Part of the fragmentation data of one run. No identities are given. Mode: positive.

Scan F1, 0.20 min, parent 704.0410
644.0112	100
645.0143	15
602.0237	3

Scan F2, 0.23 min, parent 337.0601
337.0617	100
204.0223	14
279.0541	11
80.9471	10
203.0531	8
203.0768	8
132.0033	5
178.0094	4
172.9805	4
278.8978	3
233.0429	3
138.0506	3
150.9314	2
208.8994	2
191.0787	2
164.0279	2
247.0681	2
159.0282	2

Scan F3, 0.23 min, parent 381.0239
381.0257	100
203.0516	83
255.0341	18
199.9844	12
80.9480	11
196.8677	9
323.0273	7
269.0535	7
337.0378	7
164.9216	6
191.0827	6
296.8029	5
150.0138	5
191.0381	5
204.0642	5
206.9049	5
306.8155	5
353.0341	5

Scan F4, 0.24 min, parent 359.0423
359.0432	100
269.0462	14
301.0351	8
204.0222	6
287.0562	4
315.0535	3
199.9886	3
226.0051	2
255.0326	2
257.0490	2
132.0036	2
256.0274	2
316.0659	2
205.0238	1
283.0282	1
182.8945	1
134.0148	1
176.0238	1

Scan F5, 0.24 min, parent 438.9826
403.0069	100
381.0231	27
404.0119	16
196.8654	8
396.9964	7
402.9652	5
80.9444	5
207.0114	4
216.8853	3
312.9408	3
315.0618	3
164.9291	3
224.8853	3
82.9437	3
132.0619	3
206.8923	3
214.0024	2
203.0474	2

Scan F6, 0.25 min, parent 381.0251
203.0498	100
381.0258	74
80.9478	29
198.8601	25
82.9443	25
199.9871	15
337.0397	14
255.0320	13
221.0660	11
164.9305	8
206.8862	7
320.9650	6
196.8644	6
214.8919	6
323.0207	6
153.9848	5
264.8492	5
199.0839	5

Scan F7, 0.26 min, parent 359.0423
359.0423	100
269.0460	14
301.0348	8
204.0254	7
315.0575	6
257.0440	4
199.9900	4
287.0594	4
270.0463	3
132.0015	2
80.9475	2
255.0299	2
180.9026	1
342.0214	1
174.0162	1
226.0068	1
316.9548	1
191.0425	1

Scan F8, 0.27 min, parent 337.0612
337.0617	100
204.0243	11
279.0555	7
132.0001	4
233.0489	3
203.0762	3
162.0489	2
175.0466	2
247.0638	2
221.0880	2
138.0478	1
203.0486	1
205.0236	1
146.0199	1
182.0392	1
261.0481	1
278.0432	1
235.0654	1

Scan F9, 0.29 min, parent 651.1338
315.0798	100
359.0430	76
651.1345	28
360.0453	10
316.0840	10
403.0085	7
269.0484	6
203.0521	4
337.0572	3
438.9828	3
317.0909	2
199.9869	2

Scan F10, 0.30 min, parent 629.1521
337.0611	100
315.0798	14
338.0645	11
629.1558	8
339.0638	3

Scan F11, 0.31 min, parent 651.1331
315.0797	100
359.0432	64
651.1388	26
316.0827	8
360.0457	7
381.0211	5
269.0501	4
403.0044	4
438.9834	4
203.0515	2
169.0589	2

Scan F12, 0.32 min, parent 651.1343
315.0797	100
359.0434	57
651.1358	27
316.0820	12
360.0432	9
269.0481	3
337.0596	2
403.0041	2

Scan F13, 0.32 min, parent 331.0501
331.0524	100
305.0659	25
225.0546	21
243.0632	16
287.0516	15
207.0512	6
181.0618	6
199.0729	6
269.0541	5
142.9517	5
217.0944	4
209.9686	4
160.0247	4
150.0100	4
163.0581	3
203.0520	3
176.0708	3
252.9983	3

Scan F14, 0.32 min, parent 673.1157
673.1146	100
337.0617	63
315.0807	52
381.0228	24
316.0825	8
359.0443	5
454.9576	5
494.9720	4
338.0647	4
378.9902	3
375.0025	2
204.0186	2
331.0500	2
382.0258	2
182.0380	2
239.0641	2
404.0108	2
544.9415	2

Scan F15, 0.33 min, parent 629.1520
337.0619	100
338.0646	15
315.0785	13
629.1517	5
204.0231	2
339.0610	2

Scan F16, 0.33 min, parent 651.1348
315.0811	100
359.0428	43
651.1351	30
316.0829	11
360.0511	7
337.0607	7
317.0877	3
361.0471	3
269.0499	2
293.1029	2
331.0470	2
374.9934	2
381.0236	2

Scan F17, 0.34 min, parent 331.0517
331.0536	100
305.0649	28
243.0641	23
287.0580	18
269.0412	11
226.0101	10
162.0524	10
169.0322	10
261.0740	8
225.0625	7
165.0531	6
107.9579	5
230.1031	5
296.1288	5
251.0366	5
162.0081	4
217.0858	4
182.0134	4

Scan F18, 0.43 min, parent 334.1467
203.0527	100
204.0626	16
214.0524	16
306.0677	15
143.0296	14
212.9602	13
169.0557	11
275.0687	11
279.0571	10
173.0890	10
275.0426	10
204.0212	10
217.1196	9
176.0551	8
177.0624	8

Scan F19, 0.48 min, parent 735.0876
114.0650	100
622.0314	60
203.0496	16
315.0844	16
116.0702	13
623.0247	12
336.9418	11
581.8443	11
115.0689	10
464.9597	10
632.0540	10
613.9623	10
377.9668	9
293.0931	9
384.0201	9
416.9547	9
486.9394	9
594.1749	9

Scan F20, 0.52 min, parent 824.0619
644.0203	100
203.0539	35
315.0764	27
645.0131	19
790.6924	17
359.0394	14
630.3101	14
720.9733	13
204.0564	11
297.3680	11
356.0799	11
545.0481	11
643.8990	11
645.1094	10
472.9932	9
644.2929	9
200.9059	8
395.9535	8

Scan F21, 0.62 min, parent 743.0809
644.0143	100
645.0072	22
122.0568	12
626.0291	11
579.9772	10
724.0144	9
353.0118	9
281.9542	8
683.8882	8
527.9589	8
396.9864	8
667.9465	8
671.1987	8
414.9623	6
369.0362	6
578.1461	6
491.0158	5
573.9579	5

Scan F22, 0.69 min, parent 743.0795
644.0101	100
645.0094	24
122.0570	11
367.9948	9
125.0741	7
210.0487	7
280.9588	6
684.9816	6
660.0788	6
152.0295	6
516.0015	6
476.0758	5
284.0700	5
391.1004	5
123.0678	4
211.0454	4
412.0038	4
485.1241	4

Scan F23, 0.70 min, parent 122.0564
122.0567	100
116.9885	10
103.0465	9

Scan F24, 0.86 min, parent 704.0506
644.0134	100
645.0140	17
646.0132	10
84.0831	4
473.9052	4
80.9460	3
558.8480	3
384.7922	3
514.8040	3
641.1848	2
498.9460	2
82.9435	2
385.9362	2
645.1086	2

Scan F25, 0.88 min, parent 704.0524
644.0113	100
645.0109	41
440.9607	4
641.9448	3
644.8165	3
646.0727	3
452.8654	3
579.8205	3
587.9651	3
650.3403	3
198.9596	3
568.5430	3
558.7983	3
642.9442	3
644.5963	3
671.8979	3
642.4576	2
529.1035	2

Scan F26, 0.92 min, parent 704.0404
644.0165	100
645.0158	16
294.9294	5
286.9085	4
648.5372	4
484.9837	4
537.6121	4
655.8729	3
82.9419	3
127.0490	3
161.0165	3
177.0128	3
644.9462	3
645.9265	3
704.0324	3
593.8552	3
622.0193	2
648.4802	2

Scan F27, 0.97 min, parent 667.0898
622.0317	100
623.0295	28
491.9296	10
456.9975	10
632.8782	9
90.9760	8
376.0150	8
413.9708	8
540.0226	7
616.8763	6
315.0612	6
511.9135	6
621.8810	5
495.9668	5
566.9770	5
495.0484	4
624.0490	4

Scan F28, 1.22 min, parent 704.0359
644.0123	100
645.0232	16
589.0529	5
615.3029	4
435.9186	4
538.6591	4
602.0004	3
580.7936	3
599.8655	3
643.7798	3
613.8245	3
644.9668	2
581.8785	2
415.9699	2

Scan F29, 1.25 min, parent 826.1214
622.0291	100
205.0967	36
623.0345	19
644.0095	13
188.0708	7
249.0623	6
189.0677	5
250.9995	5
311.9464	5
622.8979	4
207.1032	4
574.9664	4
622.2769	3
625.0481	3
752.3644	3
250.0680	3
353.8091	3
769.8679	3

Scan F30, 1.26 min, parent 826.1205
622.0289	100
188.0716	25
205.0966	22
623.0245	14
206.1032	6
644.0138	4
189.0801	4
540.0092	3
621.3494	3
624.0315	3
622.9454	2
447.1405	2
628.0025	2

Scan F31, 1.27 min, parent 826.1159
622.0314	100
205.0972	33
188.0702	21
623.0357	12
644.0120	7
206.1001	5
540.0139	3
573.3310	2
621.9281	2
747.0444	2
582.8356	2

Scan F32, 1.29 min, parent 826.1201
622.0305	100
205.0984	25
623.0304	21
188.0722	14
624.0338	6
206.0975	3
290.9250	2
644.0001	2

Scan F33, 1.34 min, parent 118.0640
118.0654	100
75.5719	3

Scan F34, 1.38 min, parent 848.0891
227.0784	100
228.0813	28
644.0186	17
469.1169	10
229.0763	9
249.0780	8
635.1281	8
634.0913	7
680.2464	7
695.2067	7
622.0324	6
787.0659	6
545.0872	6
729.0748	5
341.0579	5
621.9775	5
645.0051	5
674.1172	5

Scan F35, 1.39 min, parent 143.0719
143.0723	100
115.0562	30
97.9681	20
84.9592	14
117.0587	13
100.0477	10

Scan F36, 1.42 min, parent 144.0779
144.0816	100
118.0652	6
84.9583	4

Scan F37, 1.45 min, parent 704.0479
644.0138	100
645.0059	16
249.0624	13
602.0228	9
646.0282	8
250.9525	7
88.0745	6
426.2567	5
228.0857	5
673.7625	5
677.0616	5
701.1910	4
583.9747	4
623.0552	4
673.8168	4
227.0799	4
562.5127	4
648.2366	4

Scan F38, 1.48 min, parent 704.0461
644.0118	100
645.0165	20
249.0600	9
82.9454	5
519.9914	4
533.9393	3
613.0522	3
84.9017	3
615.0865	3
685.9825	3
648.3475	3
257.9764	3
518.0404	3
633.0004	3
641.8874	2
409.1895	2
496.7542	2
528.0132	2

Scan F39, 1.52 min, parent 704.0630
644.0068	100
645.0089	21
134.9984	8
538.8943	7
249.0687	6
433.9936	6
175.0365	6
622.0424	5
644.9189	5
366.8467	5
381.9936	5
462.8490	4
632.0031	4
559.9769	3
607.9783	3
643.8458	3
646.0266	3

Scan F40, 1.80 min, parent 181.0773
159.9692	100
141.9607	91
143.0618	34
139.9642	32

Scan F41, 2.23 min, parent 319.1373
319.1340	100
261.1266	16
302.0733	7
184.1496	6
282.0660	6
84.9560	5

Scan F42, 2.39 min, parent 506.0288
506.0250	100
416.2352	37
316.1236	30
378.9404	28
482.7430	28
460.2395	27
158.0969	26
459.2489	25
502.2767	25
502.5400	25
419.0143	24
272.1814	23
382.9428	23
473.2434	23
181.0189	23
501.5237	23
266.0339	22
401.0229	22

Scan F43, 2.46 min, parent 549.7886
549.7883	100
110.0714	28
296.1497	28
324.1522	8
175.1192	6
541.2773	4
138.0670	4
316.9919	3
306.1140	3
279.1217	3
243.1262	3
296.1847	3
280.1292	2
540.8124	2
170.0641	2
309.1856	2
199.1850	2
228.0975	2

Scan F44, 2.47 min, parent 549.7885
549.7855	100
110.0699	19
296.1478	19
324.1439	10
472.7385	6
111.0736	6
271.1714	6
481.2519	5
306.1139	4
481.7455	4
548.0561	4
135.0210	4
357.1411	4
289.1311	3
473.2471	3
120.0821	3
288.1858	3
374.8918	3

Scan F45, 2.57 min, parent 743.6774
743.6725	100
738.0008	22
680.3561	17
737.6691	14
644.0113	13
240.1330	10
685.8552	9
680.8472	9
212.0658	8
681.3535	8
230.0742	7
736.8651	7
505.2208	7
579.3328	7
337.1581	6
537.0092	6
578.3267	6
714.3785	6

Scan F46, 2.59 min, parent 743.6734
743.6773	100
680.3538	11
680.8523	11
611.2339	10
681.3515	10
644.0230	9
578.7979	9
643.9988	9
395.1106	9
737.9969	8
382.1752	8
337.1530	8
739.0259	8
738.1561	7
292.1006	7
587.6743	7
566.2219	6
741.3332	6

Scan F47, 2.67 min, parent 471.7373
86.0950	100
397.1908	24
296.1464	21
132.0954	20
159.0898	19
133.1014	15
110.0718	14
245.1839	14
383.1876	11
397.6828	11
332.2286	10
87.1012	9
170.0958	9
245.2052	9
350.1378	8
410.0950	8
370.6819	8
173.1196	7

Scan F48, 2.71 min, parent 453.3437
453.3486	100
235.1574	12
263.1391	12
435.3385	10
226.1897	9
182.1499	9
317.2345	9
175.0318	9
438.1924	9
332.8805	9
434.2291	9
373.2396	8
404.1249	8
310.2590	8
339.0250	8
347.0118	8
431.0487	8
233.0524	7

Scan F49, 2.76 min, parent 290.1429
290.1433	100
226.1231	27
227.1104	23
88.0334	14
273.1154	11
158.9251	11
209.0951	11
95.0481	10
90.9751	10
116.0513	9
238.0386	9
132.0662	8
98.9877	7
200.0394	7
266.9977	7
266.0287	7
123.0791	6
158.9509	6

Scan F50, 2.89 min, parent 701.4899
644.0106	100
701.4932	93
645.0153	14
545.5651	10
557.9591	6
554.7858	6
270.9756	6
609.5427	6
628.9003	6
641.2755	6
514.9797	6
643.8542	6
611.1229	6
524.9512	5
596.8521	5
250.1407	5
295.0795	5
331.1379	5

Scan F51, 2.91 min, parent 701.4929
644.0120	100
701.4874	29
645.0141	12
631.1099	6
447.9166	5
443.0251	5
682.0104	5
678.1941	5
187.0856	4
272.1005	4
646.1387	4
305.8804	4
311.0456	4
572.9940	4
492.1710	4
416.1089	4
516.9078	4
580.3860	4

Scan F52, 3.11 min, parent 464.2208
464.2169	100
297.1248	30
404.1863	21
253.1925	15
288.1598	13
431.7564	13
405.0883	13
124.0840	12
211.0919	11
198.0860	11
312.1433	11
177.1125	11
219.1054	11
213.1550	10
298.1232	10
294.6862	10
318.9119	10
415.4882	10

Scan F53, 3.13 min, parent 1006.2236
644.0107	100
645.0018	14
481.2182	11
702.9891	11
828.3025	10
613.0344	9
751.8491	9
870.8714	9
989.0134	9
204.9818	8
385.2048	8
561.0425	8
823.2343	8
474.8991	8
796.8319	8
894.1746	8
902.8901	8
639.8572	8

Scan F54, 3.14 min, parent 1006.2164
644.0082	100
645.0118	45
373.2266	15
470.1845	15
644.7739	15
428.9296	13
862.3777	12
383.0733	12
315.1320	11
788.4962	11
778.9127	10
854.6658	10
474.2666	10
646.0001	10
856.6335	10
596.0291	9
657.2199	9
744.7087	9

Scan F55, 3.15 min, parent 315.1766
315.1782	100
120.9633	14
240.0837	13
105.0315	13
151.1119	10
176.8910	10
283.1121	9
297.1241	7
149.0662	7
287.1501	6
185.0465	5
269.0444	5

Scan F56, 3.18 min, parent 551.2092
375.1818	100
551.2123	33
376.1791	24
454.2953	19
246.9485	16
487.1082	14
431.1396	14
262.9528	13
313.1556	12
443.0750	12
162.9903	12
164.9213	12
86.0942	12
549.3049	12
162.0584	11
142.9459	11
489.8107	11
255.2134	10

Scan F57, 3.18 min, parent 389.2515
389.2506	100
266.1660	12
285.9460	12
229.1587	11
328.2496	11
338.9790	10
262.9233	9
306.9364	8
343.1494	8
373.2747	7
371.1451	5

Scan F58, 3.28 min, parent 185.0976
163.1143	100
181.1233	10
125.9616	10
127.0920	9
149.0700	9
145.1008	8
163.0436	7
146.1060	6
167.1114	5

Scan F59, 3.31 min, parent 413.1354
142.9390	100
217.1240	11
169.0830	10
312.9980	10
392.9848	9
126.0780	9
253.1948	8
293.1528	8
368.9802	8
197.1277	8
260.9195	8
160.9218	7
397.2043	7
347.0430	7
339.2615	7
352.1570	7
243.8900	6
214.1669	6

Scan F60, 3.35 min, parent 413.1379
142.9390	100
413.1418	21
411.2964	9
140.0624	9
290.9343	8
254.1900	8
319.2415	8
339.2650	8
85.0675	7
343.7909	7
147.1148	6
275.1199	6
354.0867	6
309.2653	6
187.1030	6
253.1951	6
162.9392	6
389.9788	6

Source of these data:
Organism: Homo sapiens
Acquired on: maXis
Study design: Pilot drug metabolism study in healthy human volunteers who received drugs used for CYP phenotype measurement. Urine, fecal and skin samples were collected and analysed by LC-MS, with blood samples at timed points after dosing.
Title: DrugMetabolism
Accession: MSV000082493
